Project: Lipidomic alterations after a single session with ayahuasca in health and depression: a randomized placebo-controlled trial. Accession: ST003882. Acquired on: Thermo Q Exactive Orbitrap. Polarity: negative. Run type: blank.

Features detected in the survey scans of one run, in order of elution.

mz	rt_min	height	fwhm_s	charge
169.0506	0.18	7.5e4	9	-
211.9372	0.18	6.9e4	4	-
294.1790	0.19	7.5e4	5	-
412.8403	0.20	1.5e5	13	-
311.2955	0.20	1.2e5	9	-
316.8857	0.20	7.2e4	6	-
431.2283	0.21	1.0e5	28	-
405.2857	0.21	9.7e4	4	-
136.8916	0.23	3.5e5	10	-
286.9285	0.23	1.9e5	22	-
286.8986	0.23	1.5e5	14	-
323.0210	0.23	1.0e5	4	-
503.0304	0.23	9.3e4	22	-
117.9287	0.25	1.4e5	16	-
350.8499	0.25	1.1e5	24	-
286.7815	0.25	6.9e4	11	-
192.9112	0.26	2.1e5	14	-
232.9127	0.26	1.3e5	12	-
253.1444	0.26	1.0e5	9	-
417.3218	0.26	9.2e4	4	-
357.0076	0.26	8.7e4	10	-
197.0438	0.26	8.4e4	4	-
327.2539	0.26	7.9e4	16	-
172.9656	0.27	1.2e5	5	-
225.7958	0.27	1.1e5	25	-
183.0048	0.27	1.0e5	17	-
122.0329	0.27	7.0e4	4	-
187.1339	0.28	8.4e4	15	-
353.9486	0.28	8.3e4	22	-
524.8366	0.28	7.2e4	7	-
426.8526	0.30	3.8e5	15	-
502.8332	0.30	2.2e5	19	-
523.8401	0.30	1.5e5	11	-
350.8721	0.30	1.4e5	24	-
145.0869	0.30	8.4e4	4	-
299.1862	0.30	7.5e4	13	-
333.1555	0.30	7.5e4	4	-
273.8833	0.31	2.7e5	18	-
114.9363	0.31	1.8e5	23	-
276.9684	0.31	1.2e5	32	-
388.8794	0.31	1.2e5	17	-
433.8317	0.31	8.8e4	15	-
141.0137	0.31	8.3e4	8	-
580.8100	0.31	8.1e4	11	-
510.8098	0.32	3.4e5	18	1
406.9361	0.32	3.3e5	21	-
394.8633	0.32	1.8e5	15	-
598.8207	0.32	1.4e5	23	-
353.8570	0.32	1.1e5	11	-
484.9134	0.32	1.0e5	16	-
428.8375	0.32	1.0e5	19	-
389.1816	0.32	9.7e4	7	-
237.9575	0.32	9.7e4	16	-
294.8958	0.32	8.6e4	14	-
225.1131	0.32	8.3e4	5	-
113.0609	0.32	8.0e4	75	-
350.8604	0.33	3.4e5	19	1
408.9331	0.33	1.8e5	19	-
131.0713	0.33	1.0e5	15	-
259.0823	0.33	9.2e4	9	-
427.8524	0.34	1.2e5	9	-
379.0546	0.34	1.0e5	10	-
298.9659	0.34	1.0e5	30	-
270.8899	0.34	8.4e4	11	-
125.9000	0.36	2.0e5	6	-
446.8609	0.36	1.9e5	12	-
519.2402	0.36	1.3e5	26	-
401.2177	0.36	1.0e5	11	-
689.7115	0.36	1.0e5	8	-
842.5922	0.36	9.9e4	5	-
245.0665	0.36	9.0e4	8	-
474.8539	0.36	8.1e4	3	-
343.1759	0.36	7.8e4	11	-
600.8183	0.36	7.4e4	13	-
360.9483	0.37	1.7e5	17	-
171.0201	0.37	9.8e4	22	-
410.8171	0.37	9.8e4	14	-
240.0590	0.37	8.4e4	9	-
227.0473	0.37	7.7e4	5	-
271.2281	0.37	7.6e4	7	-
339.2901	0.37	7.5e4	23	-
472.8421	0.38	1.2e5	11	-
178.0953	0.38	1.1e5	6	-
574.8031	0.38	8.7e4	12	-
503.8326	0.38	6.9e4	9	-
628.7463	0.39	4.4e5	22	-
490.8512	0.39	3.2e5	20	1
552.7663	0.39	2.1e5	17	-
766.6899	0.39	1.4e5	21	-
432.9879	0.39	1.3e5	24	-
378.9406	0.39	1.2e5	16	-
205.0717	0.39	1.2e5	7	-
504.8303	0.39	1.1e5	22	-
127.0764	0.39	9.7e4	41	-
611.7894	0.39	8.6e4	11	-
172.1061	0.39	7.8e4	4	-
358.9515	0.40	3.1e5	20	1
376.9440	0.40	2.4e5	19	-
688.7129	0.40	2.1e5	19	-
494.8279	0.40	1.4e5	31	-
356.0104	0.40	1.1e5	8	-
436.9289	0.40	8.1e4	8	-
509.8122	0.41	3.7e5	22	-
551.7684	0.41	2.2e5	23	-
125.9000	0.41	1.8e5	4	-
296.9199	0.41	1.5e5	9	-
413.8240	0.41	1.3e5	16	-
550.8598	0.41	1.3e5	24	-
156.9514	0.41	1.2e5	34	-
271.1189	0.41	1.2e5	14	-
310.9565	0.41	9.5e4	19	-
396.8600	0.41	9.3e4	10	-
297.9171	0.41	8.9e4	16	-
253.1445	0.41	6.9e4	13	-
572.8051	0.43	2.1e5	32	1
172.9500	0.43	1.5e5	19	-
568.8281	0.43	1.3e5	15	-
112.0016	0.43	9.0e4	25	-
353.8568	0.43	8.7e4	11	-
237.9503	0.44	2.8e5	24	-
472.8821	0.44	1.0e5	8	-
690.7106	0.44	9.7e4	10	-
467.2865	0.44	9.6e4	17	-
229.1445	0.44	9.1e4	12	-
189.0769	0.44	8.1e4	12	-
236.9531	0.45	3.6e5	24	-
548.8622	0.45	1.2e5	11	-
402.9953	0.45	8.5e4	14	-
216.0087	0.46	7.3e4	3	-
451.8749	0.48	3.0e5	14	-
630.7437	0.48	1.8e5	20	-
125.9000	0.48	1.8e5	7	-
273.0983	0.48	7.5e4	7	-
213.0768	0.48	6.9e4	8	-
550.7690	0.49	4.6e5	26	-
230.9347	0.49	1.6e5	12	-
452.8732	0.49	1.6e5	18	-
436.8583	0.49	1.3e5	31	-
370.9229	0.49	1.1e5	29	-
414.8218	0.49	1.0e5	14	-
511.9322	0.49	9.6e4	4	-
768.6880	0.49	9.1e4	10	-
629.7457	0.50	2.2e5	20	-
610.7898	0.50	1.4e5	22	-
625.8397	0.50	1.1e5	14	-
225.1132	0.50	9.4e4	29	-
345.1554	0.50	8.6e4	20	-
308.9929	0.50	7.2e4	14	-
188.8975	0.51	3.5e5	18	-
125.9002	0.51	2.0e5	8	-
512.8384	0.51	1.7e5	30	-
529.8521	0.51	1.3e5	14	-
453.8720	0.51	1.1e5	9	-
259.1550	0.51	8.4e4	21	-
549.8603	0.51	7.5e4	10	-
354.9459	0.51	6.9e4	9	-
654.8082	0.53	1.3e5	18	-
808.6452	0.53	8.7e4	11	-
257.1032	0.53	8.6e4	35	-
392.8509	0.53	8.2e4	11	-
183.0048	0.53	7.6e4	6	-
175.9541	0.53	7.0e4	16	-
547.8629	0.54	2.9e5	14	-
375.8939	0.54	2.3e5	39	-
433.9550	0.54	2.3e5	14	-
190.8946	0.54	2.0e5	20	-
385.9703	0.54	1.9e5	25	-
334.9927	0.54	1.6e5	27	-
489.2479	0.54	1.0e5	18	-
225.7958	0.54	8.9e4	6	-
415.2337	0.54	7.2e4	5	-
142.0120	0.54	6.9e4	18	-
275.9712	0.55	1.6e5	24	-
689.7122	0.55	1.2e5	9	-
382.0295	0.55	1.1e5	14	-
229.1081	0.55	8.0e4	13	-
458.0099	0.56	1.6e5	16	-
155.1077	0.56	8.9e4	12	-
187.0613	0.56	8.4e4	6	-
307.9932	0.57	3.7e5	26	-
452.0722	0.58	1.0e5	22	-
274.8797	0.58	9.7e4	9	-
172.9505	0.60	1.1e5	11	-
470.2611	0.60	7.4e4	7	-
229.1444	0.61	8.2e4	7	-
139.0230	0.62	8.6e4	139	-
141.0110	0.63	1.9e5	10	-
357.9744	0.63	1.3e5	15	-
278.0006	0.65	4.3e5	26	-
470.8279	0.65	1.0e5	31	-
118.0411	0.65	8.5e4	22	-
386.9690	0.65	7.3e4	12	-
543.2842	0.65	7.2e4	13	-
130.9922	0.66	3.3e5	12	-
172.9506	0.68	1.1e5	10	-
300.9121	0.68	8.4e4	7	-
254.9065	0.68	6.9e4	12	-
146.9611	0.71	1.7e5	4	-
146.9720	0.71	1.2e5	7	-
659.3758	0.72	9.2e4	3	-
397.9301	0.72	8.3e4	3	-
126.9050	0.73	2.3e5	5	-
170.9846	0.73	2.0e5	3	-
268.9325	0.73	7.1e4	5	-
373.1865	0.74	4.5e5	4	-
283.9094	0.74	4.3e5	4	-
698.9586	0.74	3.1e5	3	-
210.9218	0.74	2.7e5	4	-
244.9501	0.74	2.5e5	4	-
605.9007	0.74	2.1e5	3	-
140.9864	0.74	2.0e5	5	-
117.0193	0.74	1.8e5	6	-
116.0797	0.74	1.5e5	3	-
274.8966	0.74	1.4e5	5	-
203.0233	0.74	1.1e5	8	-
227.0925	0.74	1.0e5	13	-
123.0564	0.74	9.7e4	16	-
301.1657	0.74	9.4e4	23	-
111.0200	0.74	6.9e4	20	-
131.0349	0.76	2.4e5	5	-
260.8731	0.76	1.8e5	4	-
361.9210	0.76	1.7e5	3	-
196.9654	0.76	1.7e5	4	-
115.0037	0.76	1.5e5	5	-
314.8890	0.76	1.3e5	4	-
201.9969	0.76	1.2e5	5	-
168.9993	0.76	1.1e5	12	-
243.1600	0.76	1.0e5	38	-
165.0407	0.76	9.8e4	20	-
474.9079	0.76	9.6e4	9	-
251.1483	0.76	9.6e4	9	-
241.1809	0.76	8.7e4	6	-
331.1761	0.76	7.7e4	15	-
143.0349	0.76	6.9e4	6	-
364.9510	0.77	3.0e5	5	-
141.0616	0.77	2.4e5	10	-
356.9763	0.77	1.5e5	40	-
229.0448	0.77	1.3e5	25	-
142.9097	0.77	1.3e5	15	-
601.3230	0.77	9.9e4	5	-
167.0713	0.77	9.2e4	20	-
263.0125	0.78	1.3e5	22	-
227.1288	0.78	9.8e4	23	-
181.0507	0.78	9.2e4	6	-
257.1759	0.78	7.2e4	19	-
144.0275	0.79	2.1e5	12	-
445.2078	0.79	1.3e5	4	-
534.8201	0.79	1.2e5	45	-
141.0260	0.79	1.1e5	15	-
113.0244	0.79	8.7e4	15	-
475.8534	0.79	8.6e4	30	-
241.0566	0.79	7.3e4	6	-
169.1234	0.79	7.0e4	57	-
315.1450	0.80	1.5e5	6	-
373.0104	0.80	1.2e5	12	-
452.0719	0.80	9.4e4	12	-
379.0551	0.80	9.3e4	8	-
449.0977	0.80	7.9e4	41	-
418.9127	0.82	2.8e5	29	-
209.0043	0.82	1.9e5	22	-
316.9243	0.82	1.6e5	70	-
194.9398	0.82	1.6e5	63	-
131.0713	0.82	1.4e5	8	-
327.1430	0.82	1.1e5	3	-
345.0153	0.82	1.0e5	29	-
382.9416	0.82	7.5e4	10	-
478.9338	0.83	2.0e5	32	-
556.8568	0.83	1.4e5	31	-
240.9453	0.83	1.3e5	45	-
149.0607	0.83	1.2e5	10	-
157.0505	0.83	9.9e4	94	-
203.0926	0.83	9.7e4	7	-
898.5779	0.83	7.7e4	6	-
211.0977	0.83	7.5e4	9	-
228.1602	0.84	1.6e5	4	-
329.1605	0.84	9.5e4	89	-
172.9653	0.84	9.4e4	5	-
463.0123	0.84	9.0e4	27	-
337.9646	0.84	7.8e4	6	-
146.9186	0.84	7.7e4	16	-
473.2753	0.85	3.8e5	5	1
496.8901	0.85	1.7e5	30	-
125.9001	0.85	1.6e5	16	-
309.1707	0.85	1.4e5	5	-
314.9818	0.85	1.2e5	81	-
359.1710	0.85	1.1e5	15	-
183.0046	0.85	9.0e4	9	-
301.1208	0.85	9.0e4	3	-
239.0957	0.85	8.7e4	12	-
336.9096	0.86	3.4e5	42	-
140.9715	0.86	2.3e5	9	-
269.1313	0.86	2.2e5	4	-
155.1077	0.86	9.2e4	18	-
271.2280	0.86	8.0e4	29	-
436.8574	0.86	8.0e4	5	-
414.8869	0.88	4.5e5	55	-
143.9913	0.88	4.0e5	40	-
276.9429	0.88	3.9e5	35	-
375.1785	0.88	3.3e5	4	-
759.4649	0.88	2.8e5	4	1
236.1053	0.88	2.6e5	5	-
291.0075	0.88	2.4e5	25	-
181.0094	0.88	1.7e5	36	-
256.9579	0.88	1.7e5	80	-
221.1546	0.88	1.6e5	4	-
378.1530	0.88	1.5e5	4	-
195.1389	0.88	1.3e5	6	-
500.9158	0.88	1.2e5	8	-
128.0046	0.88	1.1e5	30	-
654.8079	0.88	1.0e5	10	-
371.1701	0.88	8.2e4	50	-
254.9495	0.88	7.1e4	7	-
239.1288	0.89	3.8e5	5	-
255.9602	0.89	2.3e5	108	-
145.0869	0.89	8.5e4	27	-
214.9685	0.89	8.0e4	14	-
240.0589	0.89	7.9e4	10	-
297.0078	0.90	1.4e5	40	-
257.0519	0.90	8.7e4	27	-
265.1481	0.91	2.9e5	8	-
474.8538	0.91	2.7e5	48	-
392.8507	0.91	7.1e4	4	-
172.9516	0.91	6.9e4	6	-
358.9454	0.93	2.9e5	32	-
377.0854	0.93	1.0e5	4	-
404.1043	0.93	9.3e4	4	-
416.8838	0.93	8.7e4	12	-
418.9671	0.94	2.2e5	24	-
146.9606	0.94	1.5e5	8	-
146.9180	0.94	7.5e4	10	-
215.0328	0.95	2.7e5	4	-
140.9724	0.95	2.5e5	18	-
701.4118	0.95	1.2e5	4	-
388.0294	0.95	1.1e5	32	-
217.0297	0.95	1.0e5	4	-
469.0290	0.96	1.4e5	20	-
456.8430	0.96	1.1e5	29	-
195.0872	0.96	9.3e4	4	-
283.0286	0.96	9.0e4	20	-
337.2361	0.96	7.7e4	29	-
987.5995	0.97	8.2e4	4	-
398.9273	0.97	7.6e4	29	-
339.2901	0.97	7.6e4	13	-
298.1564	0.99	8.7e4	10	-
211.9311	0.99	7.3e4	41	-
213.1132	0.99	7.0e4	57	-
306.0264	1.00	2.0e5	29	-
467.3124	1.00	1.5e5	13	-
467.1920	1.00	1.1e5	4	-
433.2077	1.00	8.1e4	7	-
337.9652	1.00	7.6e4	21	-
221.1821	1.00	6.9e4	6	-
376.9437	1.00	6.8e4	18	-
151.0399	1.01	3.3e5	7	-
217.0482	1.01	2.5e5	5	-
224.0233	1.01	2.3e5	37	-
181.0717	1.01	1.8e5	7	-
241.1809	1.01	1.0e5	35	-
213.0557	1.01	8.4e4	6	-
172.9654	1.01	8.1e4	6	-
345.1553	1.01	7.8e4	17	-
382.9149	1.01	7.1e4	13	-
375.1811	1.02	4.1e5	5	1
136.0166	1.02	1.3e5	6	-
309.1741	1.02	1.3e5	4	-
334.9927	1.02	1.2e5	115	-
182.9885	1.02	9.1e4	12	-
396.1460	1.02	8.8e4	18	-
253.1442	1.02	7.9e4	10	-
283.1186	1.02	7.6e4	8	-
141.0060	1.02	7.5e4	16	-
169.9360	1.02	7.5e4	28	-
277.1080	1.04	1.8e5	5	-
818.5836	1.04	1.0e5	26	-
375.1662	1.04	9.6e4	22	-
300.0095	1.04	9.5e4	33	-
209.0670	1.04	8.4e4	45	-
276.9684	1.04	8.2e4	18	-
452.0719	1.04	7.5e4	15	-
357.1554	1.04	7.4e4	11	-
141.0615	1.05	2.3e5	19	-
301.1445	1.05	1.4e5	5	-
487.3056	1.05	1.3e5	4	-
440.9491	1.05	1.3e5	20	-
517.2054	1.05	1.1e5	4	-
616.8230	1.05	1.0e5	20	-
442.2652	1.05	8.0e4	4	-
165.0556	1.05	6.9e4	30	-
165.0191	1.05	6.8e4	7	-
514.3246	1.06	1.7e5	5	-
297.1343	1.06	1.6e5	7	-
218.9633	1.06	1.4e5	7	-
537.3461	1.06	9.6e4	15	-
245.1031	1.06	8.2e4	11	-
463.3026	1.07	2.6e5	4	-
463.1975	1.07	2.4e5	6	1
144.0277	1.07	2.0e5	11	-
176.9836	1.07	1.1e5	39	-
353.2000	1.07	8.5e4	4	-
275.9711	1.07	8.4e4	16	-
